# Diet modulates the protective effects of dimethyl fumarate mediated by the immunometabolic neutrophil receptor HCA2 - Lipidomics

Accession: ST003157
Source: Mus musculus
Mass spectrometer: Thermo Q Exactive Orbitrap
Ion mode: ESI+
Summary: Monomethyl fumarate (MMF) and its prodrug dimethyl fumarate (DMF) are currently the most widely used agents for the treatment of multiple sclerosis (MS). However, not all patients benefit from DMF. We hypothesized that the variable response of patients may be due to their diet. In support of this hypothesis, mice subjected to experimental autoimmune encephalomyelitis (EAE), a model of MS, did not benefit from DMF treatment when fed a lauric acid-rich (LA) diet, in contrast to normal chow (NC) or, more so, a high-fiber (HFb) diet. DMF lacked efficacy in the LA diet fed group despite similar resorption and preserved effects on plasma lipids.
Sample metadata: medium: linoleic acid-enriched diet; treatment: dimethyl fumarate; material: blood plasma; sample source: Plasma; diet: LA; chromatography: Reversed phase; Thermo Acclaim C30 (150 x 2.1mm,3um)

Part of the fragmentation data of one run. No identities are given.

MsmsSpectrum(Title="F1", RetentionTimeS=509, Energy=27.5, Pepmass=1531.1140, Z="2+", mz_values=[666.486,542.492,725.559,645.488,828.554,769.480,623.503], intensity_values=[100,75,58,57,39,38,5])

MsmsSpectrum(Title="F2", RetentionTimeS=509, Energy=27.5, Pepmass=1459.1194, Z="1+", mz_values=[184.074], intensity_values=[100])

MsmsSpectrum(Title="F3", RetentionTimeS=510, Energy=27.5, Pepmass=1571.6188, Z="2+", mz_values=[645.488,666.487,828.559,769.482,542.496,646.495,829.560,725.557,806.569,726.579,543.500,770.480,1939.633,623.508,801.034,328.386,307.309,388.040,256.224], intensity_values=[100,74,72,70,33,31,25,23,22,21,16,16,16,15,14,13,12,11,10])

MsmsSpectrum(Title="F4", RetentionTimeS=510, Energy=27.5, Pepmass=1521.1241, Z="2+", mz_values=[666.486,725.559,542.493,828.555,645.479,667.489,769.480,543.497,726.565,829.553,646.494,2410.913,668.493,949.684,1507.546,621.491,331.185,1318.744,325.076,397.750,386.606,326.822,321.060], intensity_values=[100,71,64,56,53,35,34,34,28,25,23,19,19,14,14,14,13,13,12,11,11,10,9])

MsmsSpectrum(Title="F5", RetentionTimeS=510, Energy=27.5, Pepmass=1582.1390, mz_values=[184.074,645.489,666.490,542.494,769.481,751.570,125.000], intensity_values=[100,9,7,6,5,4,4])

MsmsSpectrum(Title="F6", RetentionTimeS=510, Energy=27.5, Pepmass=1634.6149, mz_values=[645.487,769.481,828.552,146.982,646.491,623.506,184.074,770.479], intensity_values=[100,34,17,16,12,9,6,4])

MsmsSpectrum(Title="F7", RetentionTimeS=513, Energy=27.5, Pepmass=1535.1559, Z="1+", mz_values=[184.074,146.982,645.486], intensity_values=[100,6,5])

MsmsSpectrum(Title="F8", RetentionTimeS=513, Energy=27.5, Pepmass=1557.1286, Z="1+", mz_values=[542.492,666.484,671.503,795.495,725.557,146.982,854.573,184.073,542.566,649.521,986.843], intensity_values=[100,74,54,27,26,16,11,8,8,5,5])

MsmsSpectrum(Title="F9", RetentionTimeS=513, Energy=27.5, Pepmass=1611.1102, mz_values=[184.074,645.487,671.501,146.982,646.490,672.508,621.489,770.488,542.493,769.485,795.496,666.491,622.492,1211.334,198.090,667.481,543.499,359.743,725.569,1084.359,1408.650,649.128], intensity_values=[100,31,29,27,18,12,10,10,10,10,10,9,9,7,7,6,5,5,5,5,5,4])

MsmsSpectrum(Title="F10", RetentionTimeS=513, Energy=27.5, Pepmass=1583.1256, mz_values=[184.074,645.488,542.489,769.478,146.982,646.487,666.490,828.554,507.648,730.298,610.493,507.750,444.804,530.304,371.412,326.296,185.078,294.973,186.694,186.902,146.971,167.148], intensity_values=[100,52,32,23,16,14,14,13,11,9,7,7,7,6,6,6,6,5,5,5,4,4])

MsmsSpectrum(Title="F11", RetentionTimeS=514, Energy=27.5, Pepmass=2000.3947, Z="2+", mz_values=[645.486,769.480,828.550,666.486,542.493,854.568,829.559,646.490,671.506,795.498,725.559,770.486,672.507,855.571,667.487,726.561,543.498,1955.277,1427.405,830.560,809.995,442.639,357.998,416.322,386.685], intensity_values=[100,57,53,50,36,31,30,29,29,29,27,21,18,16,14,14,12,12,12,11,11,9,8,7,7])

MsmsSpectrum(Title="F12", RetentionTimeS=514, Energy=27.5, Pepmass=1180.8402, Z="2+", mz_values=[645.489,542.493,666.485,646.491,769.484,543.500,667.487,828.554,725.562,829.565,2193.265,770.484,702.560,1957.741,728.526,1694.215,1197.240,577.562,366.573,217.255,172.428,185.441], intensity_values=[100,96,73,60,50,42,41,40,38,24,22,19,19,16,15,15,15,14,13,10,9,9])

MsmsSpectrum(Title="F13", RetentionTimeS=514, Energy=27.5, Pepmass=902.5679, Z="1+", mz_values=[91.951,548.758,184.074,498.368,422.392,223.798,227.089,216.943,181.877], intensity_values=[100,14,12,12,11,11,11,11,10])

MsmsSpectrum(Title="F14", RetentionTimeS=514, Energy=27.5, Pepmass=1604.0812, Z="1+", mz_values=[184.074,645.490,146.982], intensity_values=[100,8,5])

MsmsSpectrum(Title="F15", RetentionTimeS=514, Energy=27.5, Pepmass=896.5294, mz_values=[645.489,146.982,86.097,769.488,91.953,828.546,623.502,769.610,130.152,583.949,615.378,542.381,589.327,145.082], intensity_values=[100,39,30,29,27,15,10,9,7,7,7,6,6,5])

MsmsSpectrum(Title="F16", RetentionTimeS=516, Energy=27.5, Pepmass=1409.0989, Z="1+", mz_values=[184.074], intensity_values=[100])

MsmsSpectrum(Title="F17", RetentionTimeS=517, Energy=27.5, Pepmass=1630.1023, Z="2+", mz_values=[645.489,828.549,671.503,647.490,2591.818,832.586,1431.918,1165.661,1077.089,455.044,448.098,258.642,233.576], intensity_values=[100,98,97,90,85,79,76,71,69,59,50,45,43])

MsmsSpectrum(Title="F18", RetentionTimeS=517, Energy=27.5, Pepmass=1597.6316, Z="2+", mz_values=[828.555,645.491,671.505,646.493,701.562,542.493,769.477,854.563,577.565,775.749,953.860,623.499,754.538,829.561,326.433,855.113,533.365,711.761,351.078], intensity_values=[100,96,53,53,52,49,48,44,44,41,40,39,38,35,34,34,33,33,27])

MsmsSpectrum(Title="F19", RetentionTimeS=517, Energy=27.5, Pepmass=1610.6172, mz_values=[645.487,146.982,184.074,671.500,621.489,769.483,701.561,595.475,646.494,795.498,828.544,804.558,802.911,672.512,771.245,372.536,600.982,146.991,231.790,220.051,250.111,348.060,309.832,179.538,171.776,126.742], intensity_values=[100,76,73,66,50,32,26,24,22,21,21,20,18,17,17,17,16,13,13,12,12,12,12,10,8,8])

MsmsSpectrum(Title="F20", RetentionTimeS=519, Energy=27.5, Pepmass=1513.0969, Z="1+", mz_values=[184.074,185.077,146.982], intensity_values=[100,6,5])

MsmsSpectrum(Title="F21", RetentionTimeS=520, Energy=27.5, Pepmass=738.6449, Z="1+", mz_values=[184.074], intensity_values=[100])

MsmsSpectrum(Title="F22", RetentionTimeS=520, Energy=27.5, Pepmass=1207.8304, mz_values=[146.982,671.499,86.097,645.487,91.954,571.474,91.948,1097.773,1153.228,962.460,198.089,229.273], intensity_values=[100,54,54,46,32,28,27,19,18,16,14,12])

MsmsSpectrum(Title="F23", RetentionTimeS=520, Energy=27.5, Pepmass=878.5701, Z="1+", mz_values=[91.951,128.886,138.871,512.288,226.237,79.980], intensity_values=[100,14,13,13,12,11])

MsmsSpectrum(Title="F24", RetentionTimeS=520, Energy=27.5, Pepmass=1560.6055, mz_values=[645.487,146.982,571.471,754.540,769.483,695.465,184.074,828.552,549.489,671.503,577.567,198.090,701.561,646.492,623.511,545.460,571.553,854.564,728.534,1329.906], intensity_values=[100,55,53,33,27,25,21,19,17,17,10,8,7,7,7,6,4,4,4,4])

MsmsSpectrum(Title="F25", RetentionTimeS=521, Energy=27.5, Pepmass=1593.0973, mz_values=[184.074,577.565,671.505,701.561,146.982,578.570,1412.955,1402.327,316.452,125.000,195.636,112.225,125.032], intensity_values=[100,42,31,29,24,24,15,14,11,8,8,7,6])

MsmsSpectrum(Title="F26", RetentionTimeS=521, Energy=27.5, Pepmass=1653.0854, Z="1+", mz_values=[671.498,184.074,646.501,365.580,1101.918,244.623,505.094,146.982,433.021,354.631,279.267,138.932], intensity_values=[100,68,62,60,59,59,54,50,50,49,45,30])

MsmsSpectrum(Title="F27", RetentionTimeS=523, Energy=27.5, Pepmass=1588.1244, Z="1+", mz_values=[184.074,622.491,621.487,146.982,623.496,746.484,805.556,806.564], intensity_values=[100,17,14,8,6,5,4,4])

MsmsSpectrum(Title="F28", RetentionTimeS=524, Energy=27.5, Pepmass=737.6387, mz_values=[184.074,186.078], intensity_values=[100,5])

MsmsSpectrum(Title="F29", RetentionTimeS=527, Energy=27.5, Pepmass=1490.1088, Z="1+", mz_values=[184.074], intensity_values=[100])

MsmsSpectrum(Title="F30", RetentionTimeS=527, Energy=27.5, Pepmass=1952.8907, mz_values=[621.488,804.558,745.480,622.489,146.982,184.074,805.559,746.484,571.473,599.503,695.460,198.089,754.540,549.492,1389.068,821.344,313.274,497.694,442.324], intensity_values=[100,39,39,38,27,23,12,12,11,9,7,7,6,6,5,5,5,5,4])

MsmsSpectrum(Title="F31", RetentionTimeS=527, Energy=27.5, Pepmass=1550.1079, mz_values=[184.074,621.490,185.077,146.982,745.480], intensity_values=[100,11,8,6,5])

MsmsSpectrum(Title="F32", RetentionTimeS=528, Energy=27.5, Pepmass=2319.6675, mz_values=[184.074,621.487,745.483,622.491,804.555,571.474,695.465,805.552,754.540,198.090,746.483,755.544,623.492,1895.418,398.822,470.322,275.619,197.064,186.996], intensity_values=[100,89,45,38,32,25,21,16,16,14,14,12,12,12,9,9,8,6,6])

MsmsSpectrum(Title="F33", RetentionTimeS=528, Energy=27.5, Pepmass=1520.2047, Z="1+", mz_values=[184.074,125.000,185.078], intensity_values=[100,5,5])

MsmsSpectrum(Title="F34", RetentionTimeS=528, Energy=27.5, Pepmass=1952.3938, mz_values=[621.485,804.559,745.484,184.074,146.982,571.474,622.487,1876.323,947.280,198.090,599.502,746.483,269.203,203.177,184.544,168.199,203.157], intensity_values=[100,50,46,45,26,20,17,11,11,10,9,9,7,7,6,6,6])

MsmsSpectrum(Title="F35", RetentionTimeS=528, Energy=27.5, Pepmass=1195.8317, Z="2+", mz_values=[621.488,804.554,745.480,622.491,746.486,805.561,599.504,184.074,313.274,621.587,1041.557], intensity_values=[100,45,42,32,13,13,9,5,5,5,4])

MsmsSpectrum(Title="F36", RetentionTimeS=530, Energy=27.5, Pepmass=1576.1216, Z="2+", mz_values=[621.487,804.553,745.481,622.490,782.574,805.555,746.485,783.573,526.331,599.508,478.332,489.239,806.558,623.488,1184.825,600.510,313.273,796.588], intensity_values=[100,68,62,39,34,32,22,15,13,11,7,6,6,5,5,5,4,4])

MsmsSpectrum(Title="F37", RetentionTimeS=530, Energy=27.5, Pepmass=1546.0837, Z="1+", mz_values=[184.074,621.487], intensity_values=[100,5])

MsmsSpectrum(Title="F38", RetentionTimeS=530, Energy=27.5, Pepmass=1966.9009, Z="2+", mz_values=[804.554,621.487,745.481,782.571,805.557,622.491,746.482,783.573,806.564,1587.121,1586.120,796.581,478.332], intensity_values=[100,95,66,36,33,31,20,10,6,5,5,5,4])

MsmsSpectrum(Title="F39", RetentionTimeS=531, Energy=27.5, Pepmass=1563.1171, mz_values=[184.074], intensity_values=[100])

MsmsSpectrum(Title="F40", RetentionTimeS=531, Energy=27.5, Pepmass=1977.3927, mz_values=[621.488,804.554,745.478,184.074,146.982,622.493,805.556,198.089,746.488,621.587,599.503,313.274,1405.513,1833.862], intensity_values=[100,35,34,27,15,14,10,9,8,7,6,5,4,4])

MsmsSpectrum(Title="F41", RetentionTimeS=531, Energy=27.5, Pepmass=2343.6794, mz_values=[184.074,621.488,804.556,745.481,622.494,805.555,1581.336,1847.562,313.274,198.089,185.077,441.433,427.953,266.739,176.640,304.013], intensity_values=[100,48,34,30,10,10,8,6,6,6,6,6,5,4,4,4])

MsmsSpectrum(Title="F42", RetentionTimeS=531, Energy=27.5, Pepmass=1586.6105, mz_values=[621.487,745.480,804.556,146.982,622.489,599.506,313.273,198.089,489.238,746.482], intensity_values=[100,35,24,19,12,8,5,5,4,4])

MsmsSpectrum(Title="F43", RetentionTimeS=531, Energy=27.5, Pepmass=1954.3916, mz_values=[184.074,621.486,804.556,146.982,622.492,745.485,198.089,782.574,805.564,754.532,746.482], intensity_values=[100,32,10,9,9,9,7,7,5,4,4])

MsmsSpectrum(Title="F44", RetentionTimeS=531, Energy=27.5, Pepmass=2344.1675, mz_values=[621.488,184.074,745.478,804.559,622.491,805.558,754.547,695.468,599.509,571.478,1002.143,746.478,185.077,198.089,496.344,830.553,632.887,329.280,246.773,191.029], intensity_values=[100,97,41,38,26,14,10,9,8,8,7,7,7,7,6,6,6,5,5,4])

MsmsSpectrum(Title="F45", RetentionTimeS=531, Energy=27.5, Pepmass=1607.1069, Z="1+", mz_values=[184.074,399.585,491.337,419.861,354.580,217.761,175.255,240.062,179.291,214.158,135.968], intensity_values=[100,7,6,6,6,5,5,5,5,5,4])

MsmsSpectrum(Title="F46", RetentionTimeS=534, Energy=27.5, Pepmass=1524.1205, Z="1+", mz_values=[184.074], intensity_values=[100])

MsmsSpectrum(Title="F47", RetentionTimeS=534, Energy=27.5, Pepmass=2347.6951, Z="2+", mz_values=[782.570,783.574,621.488,804.552,1565.119,1564.140,805.558,745.482,1566.134,622.493,784.574,746.485,3335.292,2709.955,797.590,1494.720,831.571,808.589,1897.133,806.559,1456.029,1510.543], intensity_values=[100,47,20,20,17,14,12,12,8,7,7,6,5,5,5,5,5,5,4,4,4,4])

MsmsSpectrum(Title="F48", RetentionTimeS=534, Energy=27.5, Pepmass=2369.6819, mz_values=[621.487,184.074,804.555,745.481,622.490,805.555,746.481,647.499,198.090,599.506,830.567,623.495,771.500,806.562,313.275], intensity_values=[100,50,48,45,40,19,17,13,12,7,6,5,5,5,5])

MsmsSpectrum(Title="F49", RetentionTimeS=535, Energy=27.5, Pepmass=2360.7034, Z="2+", mz_values=[782.572,783.577,804.555,621.485,745.477,805.555,808.589,809.595,622.495,1565.135,806.559,1566.132,647.500,1564.134,830.571,746.484,796.590,784.585,4236.958,771.502,3239.261,1591.103,4135.374,1590.128,2953.783,623.496,538.173,357.810], intensity_values=[100,57,39,30,30,24,21,20,17,16,14,12,11,11,11,10,10,9,9,8,8,8,8,8,7,7,5,5])

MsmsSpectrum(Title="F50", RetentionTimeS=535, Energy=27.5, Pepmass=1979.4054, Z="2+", mz_values=[621.487,804.554,745.479,622.491,805.558,746.484,647.503,830.567,782.570,771.492,806.550,780.559,747.487,648.508,623.495,831.575,597.488,599.506,1586.125,808.581], intensity_values=[100,89,62,39,39,30,23,19,18,16,11,8,8,7,6,6,6,5,5,5])

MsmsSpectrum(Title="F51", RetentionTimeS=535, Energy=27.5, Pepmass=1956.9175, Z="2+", mz_values=[782.573,783.571,621.490,808.594,745.479,758.579,804.562,805.564,1564.123,1565.134,622.497,784.587,2592.625,2420.178,2546.925,1591.142,809.587,630.645,528.789], intensity_values=[100,37,21,15,15,14,14,11,11,10,10,9,8,7,7,7,7,6,6])
